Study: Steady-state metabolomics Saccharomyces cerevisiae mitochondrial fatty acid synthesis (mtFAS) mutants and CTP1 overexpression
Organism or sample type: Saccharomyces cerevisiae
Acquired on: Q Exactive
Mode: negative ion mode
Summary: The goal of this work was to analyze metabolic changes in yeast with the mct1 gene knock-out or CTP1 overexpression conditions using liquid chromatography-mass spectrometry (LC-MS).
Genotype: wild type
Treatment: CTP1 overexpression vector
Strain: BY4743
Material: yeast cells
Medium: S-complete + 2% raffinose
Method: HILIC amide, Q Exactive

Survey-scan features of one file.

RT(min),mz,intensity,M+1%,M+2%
7.76,87.009,4.0e6,-,-
7.77,340.125,1.4e7,14,-
7.79,85.030,5.5e6,-,-
7.79,105.020,2.8e6,-,-
7.79,217.003,6.0e6,-,-
7.81,201.026,4.0e6,-,-
7.82,187.109,8.8e6,9,-
7.84,71.014,9.6e6,-,-
7.85,87.009,2.8e6,-,-
7.85,180.073,2.2e6,-,-
7.87,148.044,6.0e6,-,-
7.89,89.025,1.6e7,-,-
7.89,278.981,5.0e6,-,-
7.89,180.072,3.3e6,-,-
7.91,89.025,1.5e7,-,-
7.91,242.960,2.5e6,-,-
7.92,287.052,7.1e6,-,-
7.92,180.073,3.0e6,-,-
7.93,360.130,1.0e7,-,-
7.94,289.069,4.3e6,11,-
7.94,366.109,1.1e7,-,-
7.94,253.093,2.9e6,-,-
7.96,180.060,3.9e6,-,-
7.97,434.167,1.1e7,-,-
7.97,208.061,2.5e6,-,-
7.98,187.072,6.7e6,-,-
7.98,421.078,3.0e6,22,10
7.98,238.025,2.2e6,-,-
7.98,116.074,3.4e6,11,-
7.98,281.018,3.2e6,-,-
7.99,265.044,1.3e7,11,2
7.99,116.929,1.1e7,-,-
7.99,279.992,6.7e6,10,-
7.99,119.050,4.9e6,10,-
7.99,417.060,2.9e6,-,-
8.00,93.035,3.7e6,9,-
8.00,401.093,2.6e6,-,-
8.00,564.184,2.3e6,-,-
8.00,249.981,6.5e6,7,4
8.02,217.991,6.3e6,-,-
8.05,267.146,1.4e7,15,-
8.08,115.921,2.2e6,-,-
8.10,728.152,2.6e6,29,12
8.10,144.067,2.8e6,10,-
8.10,115.040,2.7e6,7,-
8.11,180.072,6.7e6,-,-
8.11,154.062,3.4e6,8,-
8.11,173.057,2.6e6,11,10
8.12,295.998,4.6e6,13,6
8.12,187.098,2.9e6,12,-
8.12,339.069,2.3e6,-,-
8.12,323.079,2.3e6,12,-
8.13,233.078,4.2e6,-,-
8.13,171.041,3.2e6,-,-
8.13,155.046,2.4e6,10,-
8.15,135.030,9.6e6,5,3
8.15,134.895,9.4e6,-,-
8.15,136.892,2.9e6,-,-
8.20,219.099,6.0e6,-,-
8.20,241.012,2.9e6,6,-
8.23,369.121,4.8e6,-,-
8.23,371.136,4.8e6,14,-
8.26,129.049,2.8e6,-,-
8.29,106.041,3.7e6,-,-
8.29,135.045,2.4e6,11,-
8.30,173.093,5.0e6,9,-
8.30,253.130,3.8e6,14,-
8.30,179.035,3.5e6,11,-
8.33,106.041,3.4e6,-,-
8.33,114.053,2.6e6,-,-
8.37,217.048,5.5e6,-,-
8.37,114.053,3.2e6,-,-
8.38,114.052,3.6e6,-,-
8.40,267.075,2.4e6,-,-
8.42,106.041,5.2e6,-,-
8.43,115.060,1.6e7,-,-
8.43,251.101,3.5e6,-,-
8.43,230.051,2.3e6,22,-
8.43,142.051,7.4e6,-,-
8.45,89.025,4.1e6,5,-
8.46,106.041,4.9e6,-,-
8.48,215.033,4.7e6,-,-
8.49,113.025,2.6e6,-,-
8.49,179.056,7.3e6,7,2
8.51,106.041,3.6e6,-,-
8.52,190.051,2.2e6,-,-
8.53,114.053,2.4e6,-,-
8.54,334.070,5.5e6,16,33
8.58,106.041,4.3e6,-,-
8.60,205.083,4.8e6,7,-
8.63,101.025,4.4e6,-,-
8.63,145.014,2.8e6,-,-
8.63,174.077,2.3e6,-,-
8.68,255.054,2.4e6,10,-
8.71,367.105,7.4e6,13,3
8.79,161.046,3.9e6,8,-
8.88,131.046,3.6e6,5,-
8.99,106.041,3.0e6,-,-
9.05,106.041,2.7e6,5,-
9.12,73.029,1.2e7,-,-
9.26,73.032,2.5e6,-,-
9.27,73.029,1.4e7,-,-
9.29,73.029,1.4e7,4,-
9.29,99.009,3.6e6,-,-
9.29,73.032,2.5e6,-,-
9.34,73.032,2.2e6,-,-
9.47,586.096,1.3e7,20,5
9.50,73.030,1.3e7,-,-
9.58,73.029,1.2e7,-,-
9.60,106.041,6.2e6,6,-
9.65,106.041,6.4e6,6,-
9.66,73.030,9.8e6,-,-
9.66,188.057,8.5e6,9,-
9.71,73.029,9.0e6,-,-
9.71,89.044,2.7e6,-,-
9.72,106.041,2.5e6,-,-
9.73,89.044,2.8e6,-,-
9.74,187.116,2.5e6,-,-
9.77,311.038,3.6e6,-,-
9.78,145.098,2.3e6,-,-
9.79,89.044,3.4e6,-,-
9.80,187.115,3.9e6,-,-
9.81,334.070,2.9e6,-,-
9.81,116.036,2.2e6,-,-
9.82,178.051,3.5e6,-,-
9.89,134.895,4.7e6,-,-
9.95,106.041,2.9e6,-,-
10.00,129.020,9.0e6,-,-
10.00,134.895,3.3e6,-,-
10.02,72.009,1.6e7,-,-
10.02,147.030,1.1e7,7,-
10.05,74.027,4.4e6,-,-
10.06,195.051,8.3e6,-,-
10.08,295.024,3.6e6,-,-
10.09,275.088,4.0e6,-,-
10.10,412.087,1.1e7,17,39
10.10,293.029,9.6e6,7,-
10.10,275.065,4.4e6,-,-
10.10,261.073,5.0e6,-,-
10.11,259.091,1.4e7,10,-
10.11,486.157,4.7e6,22,-
10.11,245.095,3.6e6,-,-
10.11,119.054,9.0e6,2,-
10.13,100.934,2.7e6,-,-
10.13,115.921,4.5e6,-,-
10.14,543.204,2.6e6,-,-
10.14,459.139,2.3e6,-,-
10.15,203.029,4.9e6,-,-
10.15,487.141,3.0e6,-,-
10.18,307.123,2.4e6,-,-
10.21,88.041,9.2e6,-,-
10.32,287.054,1.2e7,10,2
10.38,130.051,3.1e6,-,-
10.41,106.041,3.7e6,-,-
10.42,74.025,1.3e7,-,-
10.47,242.080,6.4e6,-,-
10.47,74.027,3.7e6,-,-
10.48,133.015,2.4e6,-,-
10.52,194.906,2.8e6,-,-
10.57,377.086,6.5e6,13,32
10.59,164.039,9.7e6,-,-
10.59,134.895,9.5e6,-,-
10.59,74.027,6.3e6,-,-
10.59,136.892,2.9e6,-,-
10.60,258.182,4.0e6,-,-
10.60,404.104,1.1e7,-,-
10.64,128.040,2.3e6,-,-
10.65,106.041,3.1e6,-,-
10.67,128.039,4.4e6,-,-
10.69,133.018,7.4e6,-,-
10.70,174.041,3.0e6,-,-
10.70,506.155,2.2e6,-,-
10.71,441.034,7.6e6,25,8
10.71,231.099,4.2e6,-,-
10.72,467.117,9.3e6,19,5
10.72,146.039,2.5e6,-,-
10.72,270.073,2.3e6,-,-
10.72,454.193,7.4e6,-,-
10.72,267.011,5.7e6,-,-
10.72,386.969,5.2e6,-,-
10.72,472.149,3.6e6,21,-
10.72,263.070,3.3e6,-,-
10.73,600.299,3.6e6,-,-
10.73,697.147,2.2e6,28,-
10.74,133.018,7.1e6,-,-
10.75,146.041,4.8e6,-,-
10.76,308.992,1.1e7,-,-
10.76,245.971,6.3e6,-,-
10.76,168.028,3.0e6,-,-
10.77,342.112,2.5e6,-,-
10.78,248.077,3.0e6,-,-
10.78,146.040,4.8e6,-,-
10.78,489.165,8.6e6,-,-
10.78,499.076,4.0e6,-,-
10.78,483.116,3.9e6,-,-
10.80,103.060,4.7e6,-,-
10.80,275.021,2.8e6,-,-
10.81,633.098,4.2e6,-,-
10.81,337.023,2.6e6,-,-
10.81,89.025,2.3e6,-,-
